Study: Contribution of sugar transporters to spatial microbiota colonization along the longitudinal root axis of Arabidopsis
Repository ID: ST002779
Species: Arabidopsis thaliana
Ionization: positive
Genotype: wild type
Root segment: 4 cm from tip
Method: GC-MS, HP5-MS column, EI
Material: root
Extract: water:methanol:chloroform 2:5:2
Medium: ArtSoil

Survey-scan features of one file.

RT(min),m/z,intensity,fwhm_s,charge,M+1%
7.00,117.050,3.1e4,1,-,-
7.03,355.073,2.8e5,1,1,34
7.03,267.001,2.3e5,1,1,24
7.04,142.070,3.5e4,3,1,12
7.34,180.085,3.5e4,1,1,14
7.40,281.053,2.8e5,2,1,28
7.40,147.067,1.9e5,2,1,16
7.40,73.048,1.0e5,2,-,-
7.40,369.124,9.8e4,1,1,35
7.40,265.021,3.1e4,1,1,29
7.44,241.050,4.2e5,1,1,17
7.44,163.062,7.5e4,1,1,15
7.44,211.030,3.4e4,1,1,16
7.55,73.048,1.4e6,1,-,-
7.55,132.086,1.1e6,1,1,11
7.55,89.042,1.9e5,1,1,9
7.55,74.048,1.3e5,1,-,-
7.55,103.058,3.4e4,1,-,-
7.55,191.117,3.0e4,1,1,16
7.75,228.067,3.1e4,1,1,14
7.80,228.068,1.3e6,1,1,13
7.80,73.048,1.0e6,1,1,8
7.80,110.022,5.2e5,1,1,3
7.80,184.042,5.1e5,1,1,10
7.80,77.023,4.1e5,1,1,10
7.80,68.996,1.7e5,1,-,-
7.80,136.024,9.5e4,1,1,5
7.80,118.049,3.8e4,1,1,11
7.80,134.044,4.5e5,1,1,9
7.80,285.089,7.6e4,1,1,17
7.84,281.053,5.8e4,1,1,28
7.87,144.122,1.8e5,1,1,14
7.87,73.048,1.1e5,2,1,10
8.04,281.053,2.9e5,1,1,27
8.04,73.048,1.2e5,2,-,-
8.04,369.125,9.0e4,1,1,36
8.04,149.057,3.6e4,2,-,-
8.04,147.067,2.9e5,2,1,16
8.05,189.089,5.3e4,1,1,17
8.15,73.048,7.3e4,2,1,10
8.19,179.054,6.9e4,1,1,15
8.19,135.063,4.6e4,1,1,14
8.19,105.034,3.7e4,1,-,-
8.19,77.035,3.4e4,1,-,-
8.29,175.149,4.0e4,2,1,15
8.32,116.054,4.1e4,2,-,-
8.39,84.082,5.8e4,2,1,6
8.44,174.114,2.5e5,1,1,17
8.49,158.137,8.8e4,1,1,13
8.53,205.108,6.6e5,1,1,20
8.53,117.036,4.6e5,1,1,10
8.53,218.117,2.6e5,1,1,21
8.53,103.058,1.6e5,1,1,9
8.53,204.100,1.2e5,1,-,-
8.53,203.093,1.2e5,1,-,-
8.53,129.074,8.3e4,1,-,-
8.53,101.042,4.3e4,1,-,-
8.53,300.078,6.3e6,1,-,-
8.53,73.049,6.0e6,1,1,10
8.53,301.074,4.3e6,1,1,20
8.53,147.068,2.0e6,1,1,17
8.53,133.016,9.0e5,1,-,-
8.53,133.047,6.3e5,1,-,-
8.53,75.037,4.3e5,1,-,-
8.53,131.036,4.0e5,1,-,-
8.53,149.055,3.4e5,1,-,-
8.53,209.028,2.8e5,1,-,-
8.53,115.004,2.8e5,1,1,14
8.53,226.055,2.2e5,1,-,-
8.53,191.090,2.2e5,1,-,-
8.53,118.999,1.3e5,1,-,-
8.53,134.015,1.3e5,1,-,-
8.53,212.004,1.3e5,1,-,-
8.53,120.987,1.1e5,1,-,-
8.53,89.042,1.0e5,1,1,9
8.53,134.046,9.2e4,1,-,-
8.53,178.979,8.5e4,1,-,-
8.53,61.013,8.2e4,1,-,-
8.53,213.001,7.5e4,1,1,9
8.53,72.040,6.1e4,1,-,-
8.53,217.109,6.0e4,1,-,-
8.53,132.037,5.6e4,1,-,-
8.53,153.016,4.9e4,1,-,-
8.53,135.997,4.7e4,1,-,-
8.53,150.053,4.6e4,1,-,-
8.53,210.026,4.5e4,1,-,-
8.53,228.040,4.3e4,1,-,-
8.53,166.964,4.3e4,2,1,13
8.53,163.062,4.0e4,1,-,-
8.53,177.073,3.7e4,1,1,19
8.53,318.094,3.7e4,1,1,31
8.53,122.970,3.7e4,1,1,8
8.53,192.090,3.7e4,1,-,-
8.53,314.099,5.1e6,1,1,30
8.53,283.044,2.2e6,1,1,25
8.53,207.036,1.3e6,1,-,-
8.53,225.055,1.2e6,1,-,-
8.53,191.004,1.0e6,1,-,-
8.53,192.993,8.9e5,1,-,-
8.53,211.004,8.9e5,1,-,-
8.53,151.035,5.1e5,1,1,10
8.53,134.998,3.9e5,1,-,-
8.53,227.040,3.1e5,1,-,-
8.53,208.035,3.0e5,1,-,-
8.53,301.295,2.9e5,1,-,-
8.53,189.024,2.8e5,1,1,20
8.53,205.055,2.6e5,1,1,21
8.53,298.066,2.4e5,1,-,-
8.53,192.004,2.1e5,1,-,-
8.53,269.027,2.1e5,1,1,22
8.53,180.958,2.1e5,1,-,-
8.53,221.087,1.9e5,1,1,23
8.53,267.011,1.8e5,1,1,24
8.53,194.999,1.8e5,1,-,-
8.53,193.992,1.7e5,1,-,-
8.53,136.979,1.3e5,1,-,-
8.53,255.010,1.2e5,1,1,21
8.53,102.969,1.1e5,1,-,-
8.53,252.995,1.1e5,1,-,-
8.53,313.089,9.0e4,1,-,-
8.53,164.971,9.0e4,1,-,-
8.53,176.997,8.8e4,1,-,-
8.53,77.013,8.2e4,1,-,-
8.53,182.969,7.4e4,1,1,12
8.53,103.000,7.1e4,1,-,-
8.53,162.972,6.4e4,1,-,-
8.53,104.982,5.7e4,1,-,-
8.53,105.017,4.8e4,1,1,15
8.53,196.989,4.7e4,1,1,15
8.53,166.966,4.4e4,2,1,13
8.53,71.032,3.7e4,1,-,-
8.53,106.972,3.6e4,1,-,-
8.74,73.047,9.2e4,2,1,9
8.74,158.137,6.4e4,1,1,14
8.89,174.114,1.6e5,1,1,17
8.89,248.132,3.5e4,1,1,23
8.91,147.067,2.6e5,2,1,14
8.91,149.056,3.0e4,2,-,-
8.97,341.021,8.8e5,2,1,34
8.97,429.092,4.7e5,2,1,43
8.97,73.048,4.0e5,2,1,8
8.97,324.989,2.4e5,2,1,30
9.01,140.033,1.2e5,1,1,5
9.01,151.061,7.1e4,1,1,11
9.01,200.072,5.3e4,1,1,11
9.01,82.066,4.6e4,1,-,-
9.01,77.023,4.3e4,2,-,-
9.16,73.047,9.7e4,2,1,8
9.16,189.077,4.1e4,1,1,21
9.16,292.135,3.2e4,1,1,25
9.25,245.067,3.2e4,2,1,22
9.38,73.048,5.8e4,2,-,-
9.38,117.038,5.1e4,1,1,9
9.38,215.148,4.4e4,1,1,17
9.38,97.102,9.8e4,1,1,8
9.38,127.113,8.9e4,1,1,13
9.38,145.123,6.7e4,1,1,9
9.38,115.113,5.2e4,1,1,8
9.38,69.071,5.0e4,2,1,11
9.48,147.067,1.2e5,2,1,16
9.48,100.058,4.9e4,1,1,13
9.48,116.054,3.9e4,1,-,-
9.48,204.125,4.6e5,1,1,18
9.48,73.048,2.9e5,1,1,9
9.48,218.104,2.5e5,1,1,19
9.48,188.093,7.4e4,1,-,-
9.48,278.144,3.6e4,1,1,27
9.51,156.122,7.4e4,2,1,13
9.69,73.048,5.0e4,2,-,-
9.78,73.048,4.3e5,1,1,9
9.78,219.115,2.5e5,1,1,20
9.78,218.136,2.0e5,1,-,-
9.78,147.067,1.3e5,2,1,16
9.78,291.152,1.2e5,1,-,-
9.78,117.074,9.3e4,1,1,11
9.78,101.066,8.3e4,1,1,12
9.78,292.157,8.2e4,1,-,-
9.78,128.090,4.3e4,1,-,-
9.78,100.058,3.5e4,1,-,-
9.87,73.047,1.0e5,2,1,8
9.87,191.093,4.3e4,1,1,19
9.88,221.085,9.9e4,1,1,22
9.88,281.052,3.5e4,2,1,29
10.09,73.047,7.8e4,2,-,-
10.09,160.080,3.8e4,2,1,11
10.65,155.100,3.6e4,2,1,14
10.77,281.052,6.1e5,2,1,28
10.77,326.967,3.0e5,2,1,29
10.77,415.037,2.1e5,2,1,40
10.77,503.108,1.8e5,2,1,49
10.77,341.018,1.2e5,2,1,33
10.77,399.006,8.3e4,2,1,41
10.77,221.085,5.6e4,3,1,24
10.77,324.987,3.3e4,2,1,34
10.77,382.975,3.9e4,2,1,37
10.80,73.048,1.0e6,2,1,8
10.80,147.066,8.3e5,2,1,15
10.80,233.102,2.7e5,2,1,19
10.80,245.066,1.8e5,2,1,19
10.80,189.113,1.6e5,2,-,-
10.80,149.053,1.3e5,2,-,-
10.80,307.123,1.2e5,2,1,27
10.80,191.093,1.1e5,2,-,-
10.80,133.014,9.8e4,2,1,13
10.80,175.061,9.0e4,2,1,17
10.80,335.116,8.6e4,2,1,28
10.80,265.113,7.9e4,2,-,-
10.80,133.045,7.7e4,2,1,14
10.80,101.042,7.1e4,2,1,9
10.80,263.131,7.1e4,2,1,25
10.80,190.093,6.8e4,2,-,-
10.80,217.072,6.0e4,2,1,19
10.80,131.034,4.3e4,2,1,16
10.80,319.085,3.3e4,2,1,29
10.89,174.113,6.9e4,2,1,19
10.89,73.047,6.0e4,3,-,-
10.98,159.084,3.6e4,2,1,14
11.10,217.073,3.6e4,1,-,-
11.12,100.058,8.6e4,1,1,11
11.12,188.129,5.0e4,1,-,-
11.12,202.072,4.5e4,1,1,18
11.12,232.120,5.2e5,1,1,20
11.12,218.103,8.8e4,1,1,19
11.13,73.048,6.4e5,2,1,8
11.13,147.067,2.5e5,2,1,15
11.13,149.054,3.6e4,2,-,-
11.14,156.086,1.0e6,2,1,13
11.14,258.099,1.2e5,2,1,22
11.14,230.104,1.0e5,2,1,21
11.16,84.045,1.4e5,2,1,5
11.16,174.097,8.3e4,1,1,13
11.16,158.067,3.8e4,1,1,14
11.20,174.114,5.4e5,2,1,18
11.20,304.159,2.1e5,2,1,28
11.20,147.067,2.0e5,2,1,15
11.20,86.043,5.2e4,2,1,10
11.20,216.088,4.0e4,2,1,20
11.28,314.118,1.2e5,2,1,28
11.33,263.184,8.7e4,2,1,21
11.50,221.086,4.6e4,2,1,21
11.67,148.113,2.7e5,2,1,11
11.67,174.096,1.3e5,2,1,13
11.81,73.047,1.0e5,2,-,-
11.82,159.095,4.5e4,2,1,14
12.05,246.135,6.7e5,2,1,22
12.05,73.047,3.0e5,2,1,9
12.05,147.066,2.0e5,2,1,15
12.05,128.089,1.7e5,2,-,-
12.05,156.084,1.2e5,2,1,16
12.05,84.044,1.1e5,2,1,7
12.05,230.103,1.0e5,2,1,20
12.05,348.147,5.8e4,2,1,30
12.05,149.052,3.4e4,2,-,-
12.05,363.171,3.2e4,2,1,28
12.15,96.081,1.5e5,2,-,-
12.15,61.011,8.8e4,2,-,-
12.15,138.127,6.9e4,2,1,11
12.15,110.096,3.8e4,2,1,9
12.15,82.065,3.5e4,2,-,-
12.38,355.069,4.1e5,2,1,35
12.38,73.047,2.0e5,2,1,8
12.38,400.983,1.1e5,2,1,36
12.38,221.084,9.8e4,2,1,23
12.38,281.050,9.0e4,2,1,27
12.38,266.999,3.8e4,2,1,27
12.38,415.034,3.3e4,2,1,40
12.38,326.965,3.2e4,2,1,30
12.54,73.047,1.1e5,2,-,-
12.70,217.107,4.0e4,2,1,21
12.75,156.084,8.4e4,2,-,-
12.75,173.110,6.5e4,2,1,15
12.77,268.080,3.1e4,2,1,20
12.91,73.047,5.0e5,2,1,8
12.91,217.107,3.9e5,1,1,20
12.91,204.099,3.5e5,1,1,18
12.91,333.171,1.2e5,1,1,30
12.91,189.075,1.1e5,1,1,18
12.91,191.090,6.6e4,2,1,17
12.91,129.070,3.9e4,1,-,-
13.13,186.078,6.1e5,2,1,13
13.13,155.060,5.8e5,2,1,16
13.13,128.049,4.7e5,2,-,-
13.13,171.054,2.2e5,2,1,12
13.13,101.038,1.9e5,2,-,-
13.13,77.037,8.5e4,2,-,-
13.13,127.041,7.8e4,2,-,-
13.13,102.040,7.6e4,2,-,-
13.13,154.051,5.4e4,2,-,-
13.13,118.064,5.2e4,2,-,-
13.13,116.049,4.6e4,2,-,-
13.13,76.028,4.6e4,2,-,-
13.13,91.053,4.3e4,2,1,9
13.13,74.015,3.3e4,2,-,-
13.13,100.029,3.2e4,2,-,-
13.13,146.059,2.1e5,2,-,-
13.13,129.063,1.1e5,2,-,-
13.13,89.039,6.0e4,2,-,-
13.13,130.057,5.7e4,2,-,-
13.13,307.154,5.4e4,2,1,29
13.13,117.049,4.2e4,2,-,-
13.13,149.053,3.7e4,2,-,-
13.13,73.047,3.4e5,2,-,-
13.13,217.106,3.4e5,2,1,24
13.13,147.065,2.8e5,2,1,14
13.13,319.155,1.3e5,2,1,29
13.13,205.105,8.6e4,2,-,-
13.13,103.055,6.5e4,2,-,-
13.13,189.075,5.7e4,2,1,18
13.13,204.098,4.4e4,2,-,-
13.13,74.046,3.4e4,2,-,-
13.13,332.162,3.2e4,2,1,33
13.38,171.076,2.7e5,2,1,17
13.38,243.096,2.2e5,2,1,22
13.38,100.056,6.9e4,2,-,-
13.38,341.124,4.0e4,2,1,28
13.38,186.098,3.5e4,2,-,-
13.38,73.047,3.7e5,2,-,-
13.38,189.085,4.7e4,2,1,19
13.39,292.131,7.5e4,2,1,30
13.39,333.133,6.5e4,2,1,33
13.41,299.068,4.5e4,2,1,23
13.41,357.109,4.2e4,1,1,28
13.43,156.083,1.5e5,2,1,15
13.43,155.097,4.4e4,2,-,-
13.45,217.073,3.3e6,1,-,-
13.45,73.047,1.5e6,2,1,9
13.45,147.065,8.0e5,2,1,15
13.45,218.080,6.6e5,1,-,-
13.45,450.206,4.8e5,1,1,41
13.45,219.073,3.1e5,1,-,-
13.45,232.092,2.8e5,1,1,27
13.45,305.139,2.3e5,1,1,28
13.45,191.090,1.7e5,1,1,18
13.45,149.051,1.4e5,2,-,-
13.45,257.099,1.2e5,1,1,23
13.45,133.013,9.8e4,1,1,12
13.45,169.065,6.6e4,1,1,16
13.45,133.043,6.5e4,2,1,15
13.45,203.090,6.2e4,1,-,-
13.45,131.034,6.0e4,2,-,-
13.45,129.069,5.0e4,1,-,-
13.45,143.051,4.9e4,1,-,-
13.45,129.035,4.8e4,1,-,-
13.45,245.101,3.8e4,1,-,-
13.45,220.080,3.5e4,1,-,-
13.45,345.133,3.3e4,1,1,31
13.45,243.104,3.2e4,1,-,-
13.45,317.138,3.1e4,2,-,-
13.45,163.061,3.0e4,1,1,14
13.50,292.131,4.7e4,2,1,28
13.50,217.092,3.9e4,1,1,23
13.55,217.091,3.7e4,1,1,26
13.75,204.098,3.3e4,2,1,20
13.77,73.047,1.8e5,2,1,8
13.77,429.086,2.2e5,2,1,43
13.77,341.016,9.3e4,2,1,34
13.77,355.068,9.1e4,2,1,37
13.77,221.083,6.8e4,2,1,22
13.77,281.049,3.7e4,2,1,28
13.77,400.982,3.2e4,1,1,40
13.88,217.074,6.2e4,22,1,21
13.89,273.094,4.8e5,2,1,22
13.89,73.046,3.1e5,2,1,8
13.89,147.064,3.1e5,3,1,15
13.89,347.112,1.4e5,2,1,28
13.89,375.106,1.2e5,2,1,31
13.89,363.142,9.6e4,2,1,31
13.89,465.155,6.8e4,2,1,39
13.89,183.045,6.7e4,2,1,14
13.89,211.039,6.2e4,2,1,16
13.89,257.064,5.7e4,2,1,22
13.89,149.050,5.1e4,2,-,-
13.89,305.136,3.4e4,2,1,26
13.97,217.085,4.7e4,2,-,-
14.03,217.074,3.9e4,8,-,-
14.07,73.046,1.5e5,3,-,-
14.07,316.099,5.8e4,2,1,25
14.16,73.047,4.8e5,2,1,9
14.16,173.062,2.9e5,2,1,12
14.16,316.101,1.8e5,2,1,23
14.16,157.031,1.8e5,2,-,-
14.16,157.062,1.4e5,2,-,-
14.16,129.038,8.6e4,2,1,12
14.16,89.041,3.3e4,2,1,9
14.16,149.052,3.2e4,3,-,-
14.17,217.088,3.3e4,3,-,-
14.27,245.101,8.8e4,2,-,-
14.30,228.106,3.8e4,2,1,20
14.35,68.995,3.1e4,2,-,-
14.36,73.047,3.1e5,2,1,8
14.36,217.102,1.6e5,2,-,-
14.36,361.165,1.1e5,1,1,31
14.36,110.021,1.1e5,1,1,5
14.36,204.098,8.4e4,1,-,-
14.36,191.090,7.2e4,1,1,17
14.36,218.107,4.6e4,1,-,-
14.36,129.070,3.1e4,2,-,-
14.41,217.106,1.2e5,2,-,-
14.41,307.155,4.8e4,2,1,27
14.41,103.057,3.6e4,2,1,10
